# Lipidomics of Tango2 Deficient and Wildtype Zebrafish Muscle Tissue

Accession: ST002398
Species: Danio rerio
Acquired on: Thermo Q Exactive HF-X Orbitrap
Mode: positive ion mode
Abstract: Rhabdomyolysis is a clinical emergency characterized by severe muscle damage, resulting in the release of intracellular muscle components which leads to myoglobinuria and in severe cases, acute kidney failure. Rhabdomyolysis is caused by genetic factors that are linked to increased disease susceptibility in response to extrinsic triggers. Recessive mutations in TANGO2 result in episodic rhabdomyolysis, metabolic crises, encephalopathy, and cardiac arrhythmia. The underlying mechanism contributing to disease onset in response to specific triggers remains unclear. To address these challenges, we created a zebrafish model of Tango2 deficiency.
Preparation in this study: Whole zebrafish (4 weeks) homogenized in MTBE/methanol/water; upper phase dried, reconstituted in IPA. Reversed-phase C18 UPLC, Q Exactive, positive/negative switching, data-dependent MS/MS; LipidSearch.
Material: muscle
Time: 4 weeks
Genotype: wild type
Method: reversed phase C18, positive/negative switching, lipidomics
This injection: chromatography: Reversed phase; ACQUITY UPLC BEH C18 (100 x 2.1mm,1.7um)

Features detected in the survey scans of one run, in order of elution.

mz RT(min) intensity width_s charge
1133.3147 9.22 2.8e6 111 -
908.2597 9.22 2.4e6 21 -
1548.1042 9.25 3.0e7 11 1
818.5105 9.25 2.3e7 8 -
1544.1089 9.25 2.3e7 7 1
1654.1461 9.25 1.8e7 7 1
786.5626 9.25 1.8e7 9 1
1596.1405 9.25 1.4e7 5 1
1582.0859 9.25 1.1e7 8 1
1608.0994 9.25 1.0e7 7 1
1567.1222 9.25 9.3e6 8 -
717.5259 9.25 7.4e6 9 -
743.4631 9.25 7.0e6 9 1
1680.1596 9.25 5.3e6 7 1
1644.1037 9.25 5.1e6 9 1
726.5050 9.25 3.0e6 31 -
697.5193 9.27 3.2e7 8 1
1510.0878 9.27 1.8e7 9 1
713.5591 9.27 1.7e7 8 1
1618.0827 9.27 9.2e6 5 1
1666.1480 9.27 8.8e6 9 1
1592.1348 9.27 8.2e6 15 1
1594.0836 9.27 7.3e6 12 1
1498.0874 9.27 7.0e6 16 1
1585.6011 9.27 6.0e6 7 -
1472.0704 9.27 5.2e6 7 1
1692.1572 9.27 5.1e6 5 1
885.5472 9.27 4.2e6 8 -
1584.5958 9.27 3.5e6 5 -
1635.1113 9.27 3.5e6 8 -
1599.6016 9.27 2.8e6 16 -
524.3126 9.27 2.7e6 7 -
315.1677 9.27 1.9e6 78 -
844.5258 9.29 1.3e7 13 1
1663.1518 9.29 8.9e6 9 -
813.5807 9.29 5.0e6 15 -
769.4769 9.29 4.0e6 9 -
823.6083 9.31 1.1e7 8 -
1354.3722 9.31 4.5e6 310 -
677.5604 9.31 3.6e6 7 -
673.5199 9.33 3.2e7 9 1
844.5869 9.33 2.5e7 11 1
752.5596 9.33 2.4e7 8 1
1596.1031 9.33 8.0e6 9 -
563.5518 9.33 7.2e6 8 1
1569.1361 9.33 6.7e6 13 -
654.5096 9.33 5.4e6 7 -
1573.6034 9.33 3.4e6 9 -
788.5776 9.36 1.6e7 12 -
750.5088 9.36 1.6e7 9 1
862.5916 9.36 1.0e7 8 -
1486.0828 9.36 6.9e6 9 1
1578.1256 9.36 5.2e6 12 -
1642.1478 9.36 4.9e6 11 1
1562.6096 9.36 4.3e6 9 1
776.5598 9.38 3.0e7 8 1
794.5090 9.38 1.7e7 9 1
1544.1307 9.38 1.4e7 8 -
1632.1614 9.38 1.4e7 7 1
762.5612 9.38 1.2e7 11 1
1606.1466 9.38 1.2e7 7 1
1534.0860 9.38 1.1e7 8 1
1448.0682 9.38 1.1e7 7 1
609.4864 9.38 9.0e6 9 1
1549.6051 9.38 5.3e6 8 -
1558.1009 9.38 5.1e6 25 1
1532.0920 9.38 4.9e6 7 1
907.2623 9.38 3.4e6 21 -
676.5246 9.38 3.4e6 13 -
1524.1026 9.40 2.5e7 9 1
816.5912 9.40 2.3e7 9 1
1474.0857 9.40 2.0e7 9 1
790.5374 9.40 1.2e7 12 -
776.5222 9.40 1.1e7 12 1
1477.1354 9.40 1.1e7 7 1
1503.1434 9.40 8.4e6 8 1
1518.1160 9.40 8.1e6 7 1
637.5168 9.40 7.1e6 8 1
719.4656 9.40 5.8e6 12 1
747.5159 9.40 2.7e6 8 -
518.3255 9.40 2.4e6 7 -
478.3305 9.40 1.9e6 11 -
1500.1030 9.42 2.9e7 9 1
1445.1070 9.42 7.1e6 7 1
1496.1058 9.42 5.8e6 11 -
1471.1216 9.42 5.4e6 8 -
1561.6058 9.42 4.4e6 11 -
1133.3160 9.42 3.7e6 11 -
500.3134 9.42 3.4e6 9 -
522.3554 9.42 2.7e6 5 -
383.3301 9.42 1.7e6 5 -
1528.1316 9.45 8.6e6 9 1
1692.1890 9.45 3.4e6 5 -
1520.0698 9.47 2.0e7 8 1
820.5257 9.47 1.9e7 13 1
1494.0535 9.47 8.4e6 5 1
789.5790 9.47 7.3e6 12 -
745.4790 9.47 6.0e6 12 -
635.5028 9.47 5.3e6 11 1
702.5444 9.47 4.7e6 9 -
1650.4478 9.47 4.0e6 233 -
602.5224 9.47 3.4e6 12 -
1738.7286 9.47 3.0e6 11 1
766.5747 9.49 3.4e7 8 1
840.5531 9.49 3.0e7 10 1
716.5571 9.49 9.5e6 7 -
728.5587 9.49 9.5e6 7 1
773.5902 9.49 8.0e6 7 -
1502.0172 9.49 7.7e6 5 -
885.5509 9.49 6.7e6 7 -
786.5073 9.49 6.4e6 8 -
760.4898 9.49 6.2e6 5 -
575.5041 9.49 5.9e6 18 -
1532.0743 9.49 4.0e6 5 -
726.5060 9.49 3.7e6 5 -
1280.3523 9.49 3.2e6 7 -
613.4826 9.51 3.1e7 7 1
630.5096 9.51 2.1e7 7 1
779.5787 9.51 2.0e7 9 -
699.5366 9.51 1.2e7 10 1
1544.0649 9.51 1.1e7 7 1
816.5511 9.51 1.0e7 9 -
1682.1746 9.51 7.8e6 7 1
572.5243 9.51 6.4e6 8 1
607.3898 9.51 3.0e6 5 -
722.5116 9.51 2.7e6 5 -
1595.1461 9.51 2.2e6 8 -
1570.0815 9.53 1.7e7 7 1
335.2581 9.53 1.3e7 8 -
595.4729 9.53 7.7e6 8 -
450.8092 9.53 7.5e6 5 2
734.5757 9.53 4.8e6 5 -
554.5138 9.53 4.4e6 5 -
848.6159 9.55 3.5e7 8 1
862.5952 9.55 2.9e7 8 1
772.5294 9.55 2.0e7 7 1
1655.1840 9.55 6.3e6 8 1
1694.1726 9.55 4.6e6 5 1
651.5341 9.55 3.9e6 22 -
1732.1912 9.58 1.2e7 8 1
788.5600 9.58 9.9e6 15 1
201.7670 9.58 5.2e6 8 -
1631.1725 9.58 4.6e6 5 -
550.3286 9.58 4.5e6 10 -
1669.1771 9.58 3.5e6 10 -
719.5706 9.60 1.9e7 8 1
1634.1142 9.60 1.4e7 8 1
842.6080 9.60 3.5e6 16 -
1547.0925 9.62 1.6e7 20 -
1534.1076 9.62 1.2e7 22 1
1660.1302 9.62 6.7e6 9 1
1555.1387 9.62 4.2e6 9 -
1714.1805 9.62 3.6e6 10 -
1616.6232 9.62 2.9e6 6 -
1572.1303 9.64 2.2e7 13 1
1592.1514 9.64 1.6e7 16 1
218.8720 9.64 1.6e7 13 -
1636.6274 9.64 8.7e6 4 2
1623.6197 9.64 5.6e6 8 1
204.8548 9.64 3.3e6 8 -
1618.6193 9.64 3.2e6 9 -
844.5260 9.66 3.2e7 9 1
1626.1511 9.66 3.1e7 14 1
714.5080 9.66 1.9e7 9 1
1560.1392 9.66 1.5e7 5 1
1584.1401 9.66 1.4e7 12 1
218.8753 9.66 1.3e7 28 -
1570.1169 9.66 1.1e7 6 1
1610.1534 9.66 9.9e6 6 -
1650.1405 9.66 9.5e6 10 -
769.4765 9.66 7.6e6 9 -
1607.1343 9.66 3.9e6 10 -
882.6003 9.68 3.2e7 8 1
934.6321 9.68 2.7e7 8 1
786.5645 9.68 2.6e7 8 1
870.5427 9.68 1.9e7 6 1
573.4886 9.68 1.8e7 10 1
1690.1809 9.68 1.5e7 8 1
680.5244 9.68 1.4e7 6 1
1554.1396 9.68 1.0e7 12 -
613.5198 9.68 9.3e6 8 -
1652.1691 9.68 8.8e6 12 1
762.5047 9.68 5.6e6 5 -
874.5961 9.68 4.3e6 10 -
585.4887 9.68 3.8e6 5 -
752.5599 9.68 3.7e6 12 -
742.5740 9.70 3.4e7 8 1
725.5524 9.70 1.7e7 8 -
831.5719 9.70 1.3e7 9 -
663.4989 9.70 1.2e7 6 1
776.5806 9.70 1.1e7 8 1
240.2322 9.70 5.9e6 13 -
802.5391 9.70 3.8e6 9 -
878.5733 9.70 2.1e6 9 -
816.5529 9.73 2.4e7 8 1
793.5519 9.73 1.7e7 14 -
880.5847 9.73 1.6e7 8 1
685.6238 9.73 7.4e6 10 1
1608.1612 9.73 6.0e6 18 1
362.3264 9.73 6.0e6 12 -
722.5680 9.73 5.8e6 5 -
728.5590 9.73 5.6e6 9 -
1484.1103 9.73 5.2e6 5 -
1670.1757 9.73 4.9e6 12 1
851.5984 9.73 4.5e6 8 -
268.2636 9.73 2.6e6 10 -
750.5653 9.73 2.6e6 5 -
569.5418 9.75 2.4e7 5 -
717.5443 9.75 1.4e7 5 -
760.5886 9.75 1.2e7 4 -
910.6336 9.75 1.0e7 6 1
639.4999 9.75 6.3e6 6 -
701.6192 9.75 4.1e6 23 -
755.5788 9.75 3.9e6 6 -
627.5337 9.75 3.7e6 10 -
1206.3352 9.75 3.2e6 17 -
721.5851 9.75 3.1e6 6 -
1059.2961 9.75 2.7e6 15 -
279.0934 9.75 2.4e6 17 -
611.5041 9.77 2.2e7 8 1
731.5434 9.77 1.5e7 10 -
727.5759 9.77 1.2e7 6 -
1506.0763 9.77 1.1e7 5 1
1501.1080 9.77 9.3e6 8 -
691.5764 9.77 7.4e6 6 -
713.5146 9.77 7.3e6 8 -
1559.0920 9.77 4.8e6 9 -
647.6440 9.77 3.5e6 9 -
681.6508 9.77 3.4e6 6 -
645.5453 9.77 3.2e6 9 -
481.1472 9.77 2.9e6 13 -
1005.9296 9.77 2.8e6 9 -
1504.0328 9.77 2.7e6 8 -
1725.4662 9.77 2.4e6 8 -
798.5974 9.79 3.3e7 9 1
786.5056 9.79 2.0e7 8 1
728.5223 9.79 1.8e7 6 1
812.5211 9.79 1.3e7 9 1
385.2739 9.79 1.0e7 8 1
734.5132 9.79 1.0e7 6 1
1535.0899 9.79 7.2e6 8 -
1450.0877 9.79 5.6e6 6 1
911.5644 9.79 4.5e6 8 -
1571.0939 9.79 4.4e6 9 -
741.5628 9.79 4.4e6 10 -
693.5473 9.79 4.3e6 5 -
1462.0892 9.79 3.6e6 9 -
749.5896 9.79 3.4e6 5 -
1651.4461 9.79 2.7e6 10 -
1580.0630 9.81 2.2e7 6 1
1412.0698 9.81 2.0e7 5 1
1476.1031 9.81 1.9e7 8 1
1470.0552 9.81 1.6e7 6 1
804.5520 9.81 1.6e7 19 1
824.6183 9.81 1.5e7 5 -
1473.1217 9.81 1.2e7 11 -
1472.0984 9.81 1.1e7 6 -
354.2791 9.81 7.9e6 9 -
802.4782 9.81 5.3e6 6 -
914.6280 9.81 4.8e6 6 -
1561.1033 9.81 4.4e6 9 -
586.5412 9.81 3.3e6 6 -
313.2738 9.81 2.9e6 6 -
1577.0367 9.81 2.9e6 5 -
1526.1193 9.83 3.0e7 8 1
1496.0707 9.83 2.5e7 8 1
1546.0850 9.83 2.2e7 6 1
1502.1197 9.83 1.9e7 15 1
1498.1173 9.83 1.1e7 10 -
1658.1746 9.83 4.4e6 8 1
928.5909 9.83 3.8e6 6 -
492.4781 9.83 3.2e6 5 -
1572.1025 9.85 2.7e7 8 1
690.5440 9.85 2.1e7 10 1
1522.0925 9.85 1.6e7 10 -
1584.0965 9.85 1.6e7 6 1
1610.1136 9.85 1.4e7 5 1
1599.1250 9.85 1.1e7 8 -
1409.1058 9.85 6.9e6 6 1
986.8871 9.85 3.8e6 22 -
788.5781 9.85 3.7e6 5 -
1575.1481 9.88 1.2e7 15 -
1573.4299 9.88 3.6e6 17 -
502.3105 9.88 2.5e6 12 -
888.6115 9.90 2.8e7 8 1
1654.1823 9.90 1.4e7 8 1
1499.1338 9.90 1.2e7 10 -
862.6239 9.90 1.2e7 9 1
607.5091 9.90 4.9e6 14 -
1669.1981 9.90 3.8e6 8 -
1645.1870 9.90 3.7e6 9 1
1796.4878 9.90 3.1e6 17 1
1406.1458 9.92 2.3e7 5 1
1558.2330 9.92 1.9e7 6 1
1520.2161 9.92 1.5e7 4 1
1546.2289 9.92 1.5e7 5 1
805.5933 9.92 1.4e7 15 -
685.5651 9.92 1.2e7 8 1
1474.1262 9.92 8.0e6 14 1
1509.1351 9.92 7.2e6 5 -
1494.1241 9.92 7.2e6 12 -
1634.1790 9.92 6.2e6 8 1
858.5441 9.92 6.0e6 6 -
1536.1348 9.92 5.8e6 10 -
581.4942 9.92 5.3e6 6 -
1448.1160 9.92 3.9e6 6 -
1533.1339 9.92 2.6e6 8 -
842.5683 9.94 3.4e7 9 1
737.6411 9.94 3.2e7 6 -
748.5282 9.94 3.1e7 10 1
1470.1980 9.94 3.0e7 5 1
1441.2168 9.94 2.3e7 5 1
675.5354 9.94 2.2e7 6 1
611.5041 9.94 2.2e7 6 1
725.5576 9.94 1.9e7 6 -
826.5517 9.94 1.5e7 6 1
864.6107 9.94 1.4e7 6 1
698.5562 9.94 1.0e7 6 -
701.5523 9.94 8.8e6 8 1
1660.1931 9.94 7.8e6 6 1
720.6353 9.94 7.3e6 6 -
1672.1937 9.94 6.9e6 6 1
709.5832 9.94 5.7e6 10 -
587.5042 9.94 5.3e6 8 -
678.5453 9.94 3.9e6 6 -
963.9061 9.96 2.1e7 13 1
754.5355 9.96 2.1e7 17 1
754.5751 9.96 1.6e7 6 1
1584.1650 9.96 1.4e7 5 1
665.5989 9.96 9.9e6 21 -
816.5922 9.96 9.1e6 5 1
778.5750 9.96 8.7e6 6 -
1488.1581 9.96 8.3e6 6 -
666.6005 9.96 7.7e6 8 -
384.3261 9.96 6.5e6 19 -
656.5268 9.96 4.8e6 5 -
359.2583 9.96 3.9e6 6 -
1507.1026 9.96 3.2e6 6 -
1041.9297 9.96 3.1e6 10 -
1548.1384 9.98 3.0e7 6 1
1500.1253 9.98 1.1e7 21 1
1636.1922 9.98 1.1e7 8 1
965.8647 9.98 7.5e6 15 1
426.8093 9.98 7.5e6 6 -
775.6055 9.98 4.0e6 5 -
645.6292 9.98 2.8e6 18 -
764.5774 10.00 1.9e7 6 1
796.5251 10.00 1.8e7 8 1
522.5977 10.00 1.2e7 9 -
1540.6254 10.00 4.8e6 6 -
1276.3551 10.00 4.8e6 59 -
520.3398 10.00 3.9e6 8 -
910.6315 10.03 1.4e7 9 1
496.3399 10.03 6.6e6 8 -
907.2616 10.03 3.0e6 15 -
1524.1033 10.07 3.3e7 6 1
1498.0862 10.07 1.8e7 6 1
1536.1005 10.07 1.5e7 6 1
928.6437 10.07 8.5e6 8 1
744.5826 10.07 6.0e6 8 -
904.5912 10.07 5.8e6 6 1
1506.1466 10.09 2.9e7 6 -
1562.1193 10.09 1.2e7 6 1
887.5653 10.09 1.1e7 8 1
886.6336 10.09 8.5e6 15 -
690.5078 10.09 6.6e6 10 1
587.5038 10.09 5.6e6 8 -
762.5057 10.09 4.8e6 5 -
1508.1496 10.09 4.2e6 12 -
643.5303 10.09 2.8e6 10 -
1512.1399 10.11 1.5e7 6 1
1539.1588 10.11 1.2e7 5 -
1614.1591 10.11 1.1e7 10 1
218.8673 10.11 1.1e7 24 -
549.4879 10.11 8.7e6 6 1
1507.0499 10.11 7.3e6 5 -
788.5214 10.11 5.4e6 6 -
1686.2062 10.11 4.9e6 5 -
313.2735 10.11 3.5e6 6 -
1660.1957 10.11 3.1e6 5 -
645.6286 10.11 2.8e6 21 -
1572.4304 10.11 2.8e6 11 -
1534.1752 10.11 2.4e6 5 -
1429.3907 10.11 2.3e6 16 -
681.6507 10.11 2.0e6 6 -
1626.1863 10.13 1.6e7 7 1
825.6176 10.13 1.6e7 6 -
1584.1824 10.13 1.2e7 6 1
750.5915 10.13 1.1e7 6 -
1589.1710 10.13 9.6e6 6 -
1598.1723 10.13 5.3e6 11 -
1634.1957 10.13 3.5e6 6 -
1630.1817 10.15 1.9e7 9 1
520.5092 10.15 1.2e7 7 1
700.5729 10.15 1.1e7 6 -
264.2687 10.15 1.1e7 7 -
1574.1180 10.15 1.1e7 5 1
890.6279 10.15 4.7e6 6 -
615.4991 10.17 1.5e7 7 1
846.5431 10.17 1.1e7 7 1
